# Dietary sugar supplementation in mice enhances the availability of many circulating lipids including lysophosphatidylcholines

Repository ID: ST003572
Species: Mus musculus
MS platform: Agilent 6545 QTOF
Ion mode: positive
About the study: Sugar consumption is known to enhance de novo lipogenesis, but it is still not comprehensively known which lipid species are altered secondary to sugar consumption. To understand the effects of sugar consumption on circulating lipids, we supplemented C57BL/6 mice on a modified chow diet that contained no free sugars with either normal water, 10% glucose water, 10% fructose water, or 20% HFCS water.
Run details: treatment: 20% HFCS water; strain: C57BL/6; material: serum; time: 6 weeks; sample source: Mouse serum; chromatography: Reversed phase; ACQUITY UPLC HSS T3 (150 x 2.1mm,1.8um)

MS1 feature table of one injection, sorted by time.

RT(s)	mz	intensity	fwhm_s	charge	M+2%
82	804.5	3.9e2	6	-	-
83	247.1	1.6e3	4	1	-
83	195.1	1.1e3	7	-	-
83	297.2	1.1e3	3	-	-
83	459.3	1.1e3	7	-	-
83	407.2	9.6e2	5	-	-
83	385.2	9.4e2	5	-	-
83	511.3	9.1e2	4	-	-
83	462.3	8.9e2	7	-	-
83	155.2	8.4e2	6	-	-
83	539.3	5.4e2	4	-	-
83	638.4	5.3e2	6	-	-
83	701.4	5.2e2	5	-	-
83	429.2	5.1e2	3	-	-
83	745.4	4.6e2	3	-	-
83	547.3	4.3e2	5	-	-
83	223.1	4.1e2	6	-	-
83	428.3	4.0e2	3	-	-
83	423.2	1.1e3	4	-	-
83	467.2	1.1e3	5	-	-
83	657.4	9.1e2	5	-	-
83	246.1	8.2e2	9	-	-
83	550.3	6.8e2	7	-	-
83	165.1	6.6e2	4	-	-
83	208.2	3.2e2	5	-	-
84	613.3	1.5e3	5	1	-
84	225.2	7.7e2	3	-	-
84	555.3	5.7e2	4	-	-
84	406.2	5.2e2	5	-	-
84	526.9	5.2e2	5	-	-
84	221.1	5.1e2	7	-	-
84	200.1	4.6e2	10	-	-
84	726.4	3.4e2	4	-	-
84	348.2	3.1e2	5	-	-
84	318.2	1.3e3	5	-	-
84	183.1	9.8e2	6	-	-
84	362.2	7.9e2	4	-	-
84	220.1	4.9e2	8	-	-
84	460.3	4.5e2	9	-	-
84	498.9	4.5e2	2	-	-
84	304.1	3.9e2	7	-	-
84	838.8	3.8e2	2	-	-
84	906.8	3.7e2	2	-	-
84	627.3	3.7e2	2	-	-
84	262.2	3.1e2	5	-	-
85	415.3	2.0e3	7	1	-
85	227.0	1.9e3	4	-	-
85	385.3	1.0e3	2	-	-
85	240.1	7.3e2	4	-	-
85	211.1	7.3e2	4	-	-
85	171.1	5.8e2	2	-	-
85	768.5	5.8e2	2	-	-
85	430.9	5.5e2	4	-	-
85	634.9	5.2e2	2	-	-
85	252.1	4.9e2	8	-	-
85	165.1	4.8e2	4	-	-
85	504.3	3.5e2	6	-	-
85	206.2	3.2e2	5	-	-
85	230.1	1.9e3	6	-	-
85	291.1	1.9e3	5	-	-
85	379.2	1.4e3	5	-	-
85	418.3	9.8e2	7	-	-
85	170.1	6.6e2	7	-	-
85	176.1	5.3e2	4	-	-
85	186.1	4.3e2	7	-	-
85	497.2	4.2e2	4	-	-
85	566.9	3.4e2	2	-	-
86	335.2	1.8e3	6	1	-
86	216.1	1.8e3	3	-	-
86	156.1	1.1e3	3	-	-
86	247.1	1.1e3	4	-	-
86	172.1	8.5e2	4	-	-
86	374.2	7.9e2	7	-	-
86	453.2	7.6e2	4	-	-
86	221.1	6.0e2	7	-	-
86	534.4	4.7e2	2	-	-
86	271.0	3.9e2	2	-	-
86	541.3	3.7e2	3	-	-
86	578.4	3.0e2	3	-	-
86	177.1	2.0e3	5	-	-
86	190.1	1.7e3	3	-	-
86	409.2	1.5e3	3	-	-
86	446.3	1.1e3	3	-	-
86	333.1	7.1e2	3	-	-
86	181.0	6.2e2	6	-	-
86	236.2	6.0e2	7	-	-
86	347.2	5.8e2	12	-	-
86	260.2	5.7e2	10	-	-
86	377.2	5.3e2	3	-	-
86	363.2	4.6e2	6	-	-
87	321.1	2.0e3	4	1	-
87	277.1	1.9e3	4	-	-
87	245.1	1.9e3	3	-	-
87	289.1	1.5e3	3	-	-
87	319.2	1.0e3	3	-	-
87	402.3	8.6e2	7	-	-
87	490.3	6.7e2	4	-	-
87	184.2	6.4e2	6	-	-
87	185.1	1.0e3	4	-	-
87	358.2	1.0e3	6	-	-
